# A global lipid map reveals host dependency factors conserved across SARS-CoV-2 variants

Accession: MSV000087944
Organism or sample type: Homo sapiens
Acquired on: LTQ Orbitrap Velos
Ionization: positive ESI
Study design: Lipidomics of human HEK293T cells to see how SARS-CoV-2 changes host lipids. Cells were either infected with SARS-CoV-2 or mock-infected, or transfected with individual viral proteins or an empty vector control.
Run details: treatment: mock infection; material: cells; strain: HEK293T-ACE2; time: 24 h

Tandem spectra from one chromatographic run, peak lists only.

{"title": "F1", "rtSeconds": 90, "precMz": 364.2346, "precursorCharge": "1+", "peaks": [[115.0840, 0.134], [123.0948, 0.207], [169.0711, 0.113], [251.0429, 0.202], [301.0620, 0.116], [304.1071, 0.135], [305.2091, 0.115], [345.2893, 0.286], [346.2294, 1.000], [347.2646, 0.253]]}

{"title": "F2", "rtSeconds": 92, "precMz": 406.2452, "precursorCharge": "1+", "peaks": [[139.1821, 0.105], [179.1341, 0.110], [276.1768, 0.141], [293.1693, 0.140], [328.3560, 0.104], [346.2542, 0.124], [361.2649, 0.102], [370.3550, 0.147], [388.2746, 1.000], [389.2666, 0.345]]}

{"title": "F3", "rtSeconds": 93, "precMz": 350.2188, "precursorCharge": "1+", "peaks": [[111.0808, 0.033], [115.0939, 0.107], [133.1043, 0.132], [135.0839, 0.053], [143.0893, 0.127], [171.1207, 1.000], [218.1572, 0.063], [324.2843, 0.032], [332.1867, 0.048], [332.2233, 0.083]]}

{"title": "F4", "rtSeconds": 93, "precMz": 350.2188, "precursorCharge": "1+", "peaks": [[171.0957, 0.617], [218.1294, 0.558], [276.1735, 0.093], [290.2968, 0.159], [291.2033, 0.092], [304.2543, 0.108], [308.2555, 0.103], [314.3804, 0.085], [332.1932, 1.000], [333.1175, 0.271]]}

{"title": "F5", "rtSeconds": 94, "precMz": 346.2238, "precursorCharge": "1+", "peaks": [[115.1410, 0.099], [216.2597, 0.152], [272.3178, 0.115], [283.0994, 0.223], [286.1490, 0.194], [301.1103, 0.348], [302.2607, 0.126], [311.1835, 0.130], [328.2383, 1.000], [329.1642, 0.715]]}

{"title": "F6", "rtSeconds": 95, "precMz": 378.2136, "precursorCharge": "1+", "peaks": [[111.1398, 0.096], [123.1335, 0.189], [136.9525, 0.100], [139.0565, 0.105], [290.0257, 0.126], [315.1948, 0.111], [318.2695, 0.151], [320.2360, 0.118], [360.2407, 1.000], [361.2701, 0.158]]}

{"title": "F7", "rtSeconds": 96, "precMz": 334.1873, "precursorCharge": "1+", "peaks": [[97.1314, 0.145], [101.1372, 0.224], [111.1423, 0.142], [113.0482, 0.146], [115.1546, 0.271], [149.0185, 0.175], [167.1385, 0.186], [169.0289, 0.161], [316.1721, 1.000], [317.1475, 0.278]]}

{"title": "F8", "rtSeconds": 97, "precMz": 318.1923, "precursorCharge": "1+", "peaks": [[99.0837, 0.151], [115.0065, 0.186], [137.0753, 0.192], [157.0887, 0.180], [254.7418, 0.212], [258.2138, 0.237], [273.2180, 0.253], [283.1524, 0.333], [300.1993, 0.838], [301.1796, 1.000]]}

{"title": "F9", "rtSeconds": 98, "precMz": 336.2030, "peaks": [[99.0512, 0.071], [164.1764, 0.107], [204.1608, 0.077], [222.1123, 0.134], [276.1060, 0.181], [290.2496, 0.090], [300.1453, 0.094], [301.1311, 0.085], [318.2771, 1.000], [319.2009, 0.308]]}

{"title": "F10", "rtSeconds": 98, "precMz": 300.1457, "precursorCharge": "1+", "peaks": [[100.1174, 0.118], [223.2605, 0.168], [240.0744, 0.244], [241.0925, 0.234], [254.2699, 0.268], [255.1320, 0.573], [265.1828, 0.124], [281.2552, 0.145], [282.2585, 1.000], [283.1628, 0.617]]}

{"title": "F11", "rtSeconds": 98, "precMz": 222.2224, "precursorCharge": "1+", "peaks": [[170.9252, 0.007], [180.1023, 0.012], [180.1750, 0.010], [204.1391, 0.025], [222.2226, 1.000]]}

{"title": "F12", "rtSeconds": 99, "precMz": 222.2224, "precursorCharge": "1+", "peaks": [[123.1365, 0.066], [137.1154, 0.068], [152.1818, 0.163], [162.1985, 0.066], [163.1736, 0.069], [164.1302, 0.125], [166.1540, 0.112], [180.1500, 0.531], [204.1099, 1.000], [205.1552, 0.130]]}

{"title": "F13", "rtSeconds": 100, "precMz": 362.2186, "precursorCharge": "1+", "peaks": [[141.0549, 0.135], [232.2155, 0.237], [274.1353, 0.165], [299.0261, 0.252], [302.1684, 0.199], [317.0380, 0.360], [326.3665, 0.196], [327.1919, 0.273], [344.3044, 1.000], [345.2612, 0.818]]}

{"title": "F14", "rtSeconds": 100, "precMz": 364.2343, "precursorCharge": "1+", "peaks": [[114.9204, 0.089], [123.1091, 0.111], [169.0398, 0.101], [251.1554, 0.130], [301.1742, 0.160], [306.2790, 0.090], [320.1475, 0.090], [345.3561, 0.117], [346.2214, 1.000], [347.1901, 0.182]]}

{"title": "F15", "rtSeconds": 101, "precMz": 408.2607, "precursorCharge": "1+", "peaks": [[97.0530, 0.091], [99.0773, 0.108], [278.1666, 0.089], [334.2753, 0.091], [348.2787, 0.225], [350.3261, 0.078], [363.2537, 0.108], [389.4172, 0.171], [390.2618, 1.000], [391.2444, 0.178]]}

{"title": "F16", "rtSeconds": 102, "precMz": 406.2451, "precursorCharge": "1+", "peaks": [[123.0556, 0.106], [276.1830, 0.126], [343.2470, 0.103], [346.1342, 0.249], [348.9320, 0.112], [361.2256, 0.128], [371.2986, 0.113], [387.3068, 0.189], [388.3378, 1.000], [389.1912, 0.378]]}

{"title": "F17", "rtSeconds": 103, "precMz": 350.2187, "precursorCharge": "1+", "peaks": [[115.0945, 0.100], [133.1051, 0.104], [143.0897, 0.108], [144.1209, 0.038], [171.1210, 1.000], [218.1598, 0.122], [268.8938, 0.051], [332.1887, 0.064], [332.2253, 0.114], [332.2621, 0.077]]}

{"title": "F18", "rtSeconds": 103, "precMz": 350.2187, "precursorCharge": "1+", "peaks": [[123.0643, 0.111], [171.0550, 0.845], [218.1086, 0.653], [262.1956, 0.100], [290.1460, 0.184], [292.1976, 0.134], [305.1694, 0.086], [314.2009, 0.141], [332.2168, 1.000], [333.3189, 0.232]]}

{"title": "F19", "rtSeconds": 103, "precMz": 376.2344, "peaks": [[169.0555, 0.199], [246.1760, 0.179], [278.2645, 0.091], [288.1545, 0.109], [313.1375, 0.249], [316.2107, 0.216], [331.1586, 0.257], [340.3937, 0.122], [358.2423, 1.000], [359.1427, 0.270]]}

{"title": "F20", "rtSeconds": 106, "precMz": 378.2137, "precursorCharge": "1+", "peaks": [[97.1346, 0.164], [111.1416, 0.082], [123.1390, 0.156], [139.1156, 0.090], [290.2369, 0.084], [318.1858, 0.159], [320.2054, 0.116], [334.3535, 0.184], [360.2146, 1.000], [361.2729, 0.209]]}

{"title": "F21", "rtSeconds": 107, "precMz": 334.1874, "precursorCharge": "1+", "peaks": [[97.0271, 0.171], [113.0676, 0.186], [115.1178, 0.142], [149.0956, 0.160], [171.1048, 0.137], [274.1566, 0.202], [289.2038, 0.220], [299.2814, 0.128], [316.2576, 1.000], [317.2898, 0.231]]}

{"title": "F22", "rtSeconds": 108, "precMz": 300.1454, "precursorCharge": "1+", "peaks": [[155.8898, 0.068], [184.0897, 0.062], [212.1354, 0.164], [222.1278, 0.053], [224.2489, 0.077], [240.2990, 0.158], [247.0514, 0.105], [255.2449, 0.299], [282.1575, 1.000], [283.0978, 0.587]]}

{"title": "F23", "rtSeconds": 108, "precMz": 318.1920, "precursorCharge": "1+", "peaks": [[97.1336, 0.217], [99.1243, 0.199], [113.1295, 0.280], [156.9951, 0.208], [258.2533, 0.298], [273.1398, 0.168], [276.1725, 0.145], [283.1386, 0.193], [300.2974, 1.000], [301.2527, 0.648]]}

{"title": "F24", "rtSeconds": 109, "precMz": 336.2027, "peaks": [[123.1140, 0.130], [164.1900, 0.081], [222.1808, 0.085], [276.1886, 0.142], [278.2185, 0.073], [290.2301, 0.100], [300.2872, 0.111], [301.2269, 0.092], [318.2139, 1.000], [319.2425, 0.222]]}

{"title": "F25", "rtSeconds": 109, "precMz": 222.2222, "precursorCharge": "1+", "peaks": [[164.1074, 0.005], [180.1754, 0.009], [204.1030, 0.006], [204.1398, 0.011], [222.2223, 1.000]]}

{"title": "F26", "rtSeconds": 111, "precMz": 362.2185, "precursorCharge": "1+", "peaks": [[232.1909, 0.168], [267.1052, 0.105], [299.1446, 0.346], [302.1795, 0.184], [303.1370, 0.160], [317.2247, 0.156], [326.3140, 0.104], [327.3254, 0.123], [344.2631, 1.000], [345.2578, 0.730]]}

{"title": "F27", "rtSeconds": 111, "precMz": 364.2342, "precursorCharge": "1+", "peaks": [[97.0814, 0.084], [101.0677, 0.077], [115.1035, 0.132], [123.0995, 0.165], [169.0319, 0.156], [251.1835, 0.114], [304.3090, 0.214], [318.3338, 0.096], [346.1105, 1.000], [347.2351, 0.204]]}

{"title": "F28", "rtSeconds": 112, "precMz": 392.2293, "peaks": [[97.1355, 0.086], [113.0285, 0.082], [123.1131, 0.102], [149.1019, 0.109], [204.1374, 0.086], [332.2164, 0.113], [346.3691, 0.108], [347.4196, 0.108], [374.2171, 1.000], [375.2653, 0.139]]}

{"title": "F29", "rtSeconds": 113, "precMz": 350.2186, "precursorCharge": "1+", "peaks": [[111.0808, 0.050], [115.0947, 0.070], [133.1050, 0.096], [135.0846, 0.058], [143.0890, 0.135], [171.1207, 1.000], [218.1584, 0.071], [266.7238, 0.035], [332.1884, 0.073], [332.2255, 0.078]]}

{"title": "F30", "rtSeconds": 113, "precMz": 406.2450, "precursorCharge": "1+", "peaks": [[332.2338, 0.113], [343.2230, 0.121], [346.2499, 0.121], [348.2797, 0.117], [360.1460, 0.101], [361.1996, 0.107], [370.1788, 0.097], [387.3448, 0.207], [388.3227, 1.000], [389.3187, 0.249]]}

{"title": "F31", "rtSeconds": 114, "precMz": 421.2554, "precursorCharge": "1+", "peaks": [[123.1156, 0.065], [263.0956, 0.061], [333.3309, 0.105], [359.3130, 0.076], [361.2407, 0.196], [363.3121, 0.098], [375.3415, 0.121], [385.3194, 0.174], [403.2732, 1.000], [404.2737, 0.107]]}

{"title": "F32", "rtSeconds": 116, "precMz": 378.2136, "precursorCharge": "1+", "peaks": [[97.0389, 0.128], [99.1069, 0.131], [122.9633, 0.168], [136.9332, 0.104], [290.1171, 0.142], [315.2325, 0.186], [318.2504, 0.188], [332.1235, 0.122], [360.2118, 1.000], [361.2669, 0.187]]}

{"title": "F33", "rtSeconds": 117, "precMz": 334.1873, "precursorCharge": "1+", "peaks": [[97.1027, 0.196], [101.1230, 0.245], [113.1187, 0.353], [115.0624, 0.213], [123.1650, 0.213], [149.0500, 0.246], [171.0907, 0.293], [274.1603, 0.349], [316.1904, 1.000], [317.1358, 0.375]]}

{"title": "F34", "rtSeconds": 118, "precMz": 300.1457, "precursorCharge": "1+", "peaks": [[212.1036, 0.109], [223.1415, 0.167], [236.7903, 0.100], [240.1625, 0.179], [241.1581, 0.095], [254.1780, 0.119], [255.2237, 0.324], [264.2196, 0.082], [282.1382, 1.000], [283.1670, 0.432]]}

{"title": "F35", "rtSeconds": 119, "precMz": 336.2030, "peaks": [[123.0589, 0.086], [140.9731, 0.107], [204.1946, 0.089], [222.1463, 0.128], [248.2044, 0.096], [276.1730, 0.093], [290.1807, 0.087], [300.3437, 0.100], [318.2288, 1.000], [319.2050, 0.318]]}

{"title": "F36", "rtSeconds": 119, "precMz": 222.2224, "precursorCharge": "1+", "peaks": [[170.9259, 0.006], [180.1760, 0.015], [204.1034, 0.008], [204.1390, 0.011], [222.2226, 1.000]]}

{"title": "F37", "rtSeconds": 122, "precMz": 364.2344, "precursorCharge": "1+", "peaks": [[115.0999, 0.126], [123.0364, 0.244], [169.1274, 0.111], [251.1492, 0.133], [301.0214, 0.118], [304.1920, 0.276], [306.2086, 0.105], [345.2772, 0.201], [346.1960, 1.000], [347.2308, 0.233]]}

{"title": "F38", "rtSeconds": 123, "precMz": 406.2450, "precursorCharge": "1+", "peaks": [[97.0920, 0.136], [113.1202, 0.103], [122.9712, 0.098], [343.2733, 0.132], [346.2366, 0.339], [370.4558, 0.165], [371.3342, 0.113], [387.3722, 0.101], [388.2764, 1.000], [389.3778, 0.312]]}

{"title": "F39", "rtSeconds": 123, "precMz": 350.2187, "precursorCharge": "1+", "peaks": [[115.0935, 0.063], [133.1043, 0.070], [135.0833, 0.051], [143.0891, 0.104], [144.1201, 0.052], [171.1208, 1.000], [218.1574, 0.063], [332.1870, 0.051], [332.2234, 0.086], [332.2605, 0.083]]}

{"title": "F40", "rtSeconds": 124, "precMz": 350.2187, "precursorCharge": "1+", "peaks": [[171.0480, 0.704], [218.0677, 0.628], [290.2195, 0.134], [292.2025, 0.080], [304.2441, 0.077], [314.1480, 0.131], [321.9460, 0.084], [331.2605, 0.135], [332.2134, 1.000], [333.2264, 0.113]]}

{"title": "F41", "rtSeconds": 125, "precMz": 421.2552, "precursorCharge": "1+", "peaks": [[333.2695, 0.091], [347.2077, 0.081], [361.3824, 0.199], [363.0572, 0.106], [375.3209, 0.079], [377.4469, 0.114], [379.2535, 0.075], [385.3393, 0.097], [403.3123, 1.000], [404.3811, 0.101]]}

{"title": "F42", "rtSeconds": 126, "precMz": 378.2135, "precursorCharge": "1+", "peaks": [[99.0706, 0.105], [123.0339, 0.137], [124.0798, 0.094], [183.0457, 0.128], [315.1122, 0.137], [318.2460, 0.114], [333.2573, 0.103], [334.3607, 0.094], [360.2415, 1.000], [361.2436, 0.138]]}

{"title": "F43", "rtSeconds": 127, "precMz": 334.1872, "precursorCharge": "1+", "peaks": [[97.0883, 0.125], [101.0417, 0.143], [111.1471, 0.123], [113.0776, 0.168], [114.9925, 0.140], [123.1229, 0.191], [271.2124, 0.167], [274.2835, 0.118], [316.2341, 1.000], [317.2498, 0.231]]}

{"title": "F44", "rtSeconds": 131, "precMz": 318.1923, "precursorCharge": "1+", "peaks": [[97.1207, 0.163], [135.1698, 0.198], [198.0372, 0.156], [220.1244, 0.254], [243.2560, 0.409], [255.2047, 0.384], [259.2644, 0.166], [283.1578, 0.252], [300.0421, 0.979], [301.1719, 1.000]]}

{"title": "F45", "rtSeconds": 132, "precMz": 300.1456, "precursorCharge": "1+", "peaks": [[114.1358, 0.064], [237.2000, 0.098], [240.1194, 0.102], [241.2266, 0.068], [242.0455, 0.064], [243.2685, 0.062], [254.2495, 0.148], [255.2114, 0.225], [282.1027, 1.000], [283.1841, 0.571]]}

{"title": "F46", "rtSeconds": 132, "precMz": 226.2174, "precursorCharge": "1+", "peaks": [[136.1679, 0.336], [150.0868, 0.394], [155.1038, 0.328], [166.1500, 0.467], [180.1873, 0.233], [192.1700, 0.365], [193.1464, 0.346], [194.2334, 0.271], [208.1343, 1.000], [209.1208, 0.891]]}

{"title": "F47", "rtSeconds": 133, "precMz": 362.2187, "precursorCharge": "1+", "peaks": [[123.0465, 0.127], [298.9901, 0.145], [300.2317, 1.000], [301.1808, 0.537], [302.1346, 0.202], [317.1661, 0.270], [343.2992, 0.188], [344.2412, 0.873], [345.2294, 0.369], [353.7495, 0.363]]}

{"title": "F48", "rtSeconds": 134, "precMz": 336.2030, "peaks": [[123.1428, 0.127], [164.0681, 0.085], [262.0911, 0.116], [273.2697, 0.066], [274.2890, 0.131], [275.2549, 0.187], [276.1707, 0.141], [291.2431, 0.065], [318.2163, 1.000], [319.2043, 0.283]]}

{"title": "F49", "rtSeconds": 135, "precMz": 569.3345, "peaks": [[459.5028, 0.076], [508.1839, 0.070], [509.2603, 0.054], [550.4297, 0.074], [551.4966, 0.515], [552.3409, 1.000], [556.7406, 0.055], [557.8126, 0.147], [558.5139, 0.052], [560.8264, 0.072]]}

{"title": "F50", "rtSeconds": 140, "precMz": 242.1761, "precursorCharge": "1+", "peaks": [[98.1058, 0.062], [142.1035, 0.133], [166.2063, 0.061], [181.1910, 0.087], [182.1365, 0.146], [196.2205, 0.056], [207.1389, 0.169], [214.1060, 0.107], [224.1298, 1.000], [225.1980, 0.501]]}

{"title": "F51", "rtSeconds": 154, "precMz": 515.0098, "peaks": [[104.9926, 0.232], [186.9961, 1.000], [268.9994, 0.942]]}

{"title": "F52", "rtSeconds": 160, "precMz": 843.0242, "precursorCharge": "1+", "peaks": [[514.9213, 0.222], [596.8551, 0.060], [678.1451, 0.164], [679.2400, 1.000], [759.4423, 0.023], [760.3676, 0.068], [760.9834, 0.173]]}

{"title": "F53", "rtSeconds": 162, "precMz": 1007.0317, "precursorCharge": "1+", "peaks": [[514.8888, 0.041], [678.2799, 0.048], [679.0209, 0.137], [760.2877, 0.027], [760.9952, 0.064], [840.5866, 0.029], [842.1257, 0.580], [843.0175, 1.000], [924.0724, 0.130], [924.9634, 0.238]]}

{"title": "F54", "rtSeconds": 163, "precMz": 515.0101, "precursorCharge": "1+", "peaks": [[104.9927, 0.291], [186.9962, 1.000], [268.9996, 0.551]]}

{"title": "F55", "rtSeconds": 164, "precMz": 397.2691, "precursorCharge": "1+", "peaks": [[182.1034, 0.165], [195.1114, 0.100], [220.1318, 0.084], [234.1474, 0.203], [248.1632, 0.339], [295.2004, 0.117], [309.2163, 0.143], [318.2054, 0.236], [336.2167, 1.000], [397.2687, 0.207]]}

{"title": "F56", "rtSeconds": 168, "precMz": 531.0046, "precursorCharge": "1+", "peaks": [[104.9927, 0.239], [120.9668, 0.355], [144.9855, 0.259], [186.9963, 0.668], [202.9704, 0.824], [226.9890, 1.000], [241.0046, 0.033], [268.9998, 0.361], [284.9735, 0.235], [308.9929, 0.040]]}

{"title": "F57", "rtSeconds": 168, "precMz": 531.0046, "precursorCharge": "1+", "peaks": [[284.9239, 0.044], [367.0502, 0.111], [432.9539, 0.092], [447.3735, 0.036], [448.8923, 0.709], [472.9499, 0.186], [485.3549, 0.060], [486.8956, 1.000], [513.3573, 0.036]]}

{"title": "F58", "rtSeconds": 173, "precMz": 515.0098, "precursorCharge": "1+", "peaks": [[104.9927, 0.280], [186.9963, 1.000], [268.9997, 0.522]]}

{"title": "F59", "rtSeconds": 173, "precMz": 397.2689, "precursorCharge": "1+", "peaks": [[195.1115, 0.336], [206.1162, 0.354], [236.1270, 0.163], [238.1664, 0.161], [262.1428, 0.127], [267.1692, 0.200], [276.1585, 0.145], [318.2056, 0.294], [336.2167, 1.000], [397.2688, 0.200]]}

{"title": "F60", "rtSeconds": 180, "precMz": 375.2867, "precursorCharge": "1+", "peaks": [[184.0827, 0.039], [198.0791, 0.104], [210.0922, 0.094], [245.1451, 0.037], [261.1248, 0.109], [271.1716, 0.083], [278.1983, 0.044], [296.1869, 0.464], [301.1906, 0.067], [314.1917, 1.000]]}
